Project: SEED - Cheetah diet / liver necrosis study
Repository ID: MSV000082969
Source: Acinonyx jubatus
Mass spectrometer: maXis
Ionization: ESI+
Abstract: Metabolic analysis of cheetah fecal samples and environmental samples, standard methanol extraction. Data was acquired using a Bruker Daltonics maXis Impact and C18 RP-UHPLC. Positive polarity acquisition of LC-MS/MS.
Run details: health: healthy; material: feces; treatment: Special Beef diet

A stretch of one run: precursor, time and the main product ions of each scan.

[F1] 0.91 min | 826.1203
**HIGH** 188.071 / 622.029
**MID** 205.097 / 623.032
**LOW** 189.076

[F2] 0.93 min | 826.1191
**HIGH** 188.071 / 622.029
**MID** 205.096 / 623.034

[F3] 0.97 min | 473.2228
**HIGH** 195.077 / 223.071
**MID** 116.071 / 201.122 / 224.075 / 294.145 / 322.139
**LOW** 196.078

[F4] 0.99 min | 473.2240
**HIGH** 195.077 / 223.071
**MID** 116.071 / 196.081 / 224.074 / 294.147 / 322.141

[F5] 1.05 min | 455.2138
**HIGH** 195.077 / 223.072
**MID** 114.039 / 116.071 / 132.066 / 134.061 / 160.041 / 167.080 / 173.056 / 189.067 / 196.084 / 224.070 / 232.140 / 322.141

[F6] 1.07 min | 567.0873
**HIGH** 160.043
**MID** 122.026 / 161.043 / 162.054 / 190.045 / 283.072 / 293.060 / 294.043 / 311.068 / 321.055 / 332.060 / 349.087 / 350.087 / 470.107

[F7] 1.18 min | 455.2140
**HIGH** 195.077 / 223.071
**MID** 116.071 / 196.079 / 224.075 / 232.146 / 294.146 / 322.139

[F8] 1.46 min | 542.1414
**HIGH** 160.043
**MID** 113.034 / 114.036 / 146.093 / 161.046 / 207.076
**LOW** 155.086 / 162.038 / 171.077 / 310.107 / 359.053

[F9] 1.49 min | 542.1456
**HIGH** 160.043
**MID** 113.034 / 114.039 / 161.046 / 173.093 / 207.076 / 240.098 / 294.108

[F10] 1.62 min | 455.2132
**HIGH** 195.077 / 223.072
**MID** 110.071 / 116.068 / 120.082 / 136.075 / 160.046 / 167.080 / 173.093 / 224.074 / 229.062 / 242.110 / 294.142 / 364.139

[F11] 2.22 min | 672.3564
**HIGH** 217.119 / 314.171
**MID** 143.119 / 171.113 / 315.174 / 323.169 / 332.107 / 341.184 / 385.143 / 401.203 / 456.254 / 494.163 / 672.350
**LOW** 402.208

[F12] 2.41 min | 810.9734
**HIGH** 138.054 / 170.083 / 188.093 / 204.089 / 218.069
**MID** 126.054 / 128.070 / 168.065 / 186.075 / 200.056 / 274.089 / 366.141 / 421.143 / 608.232
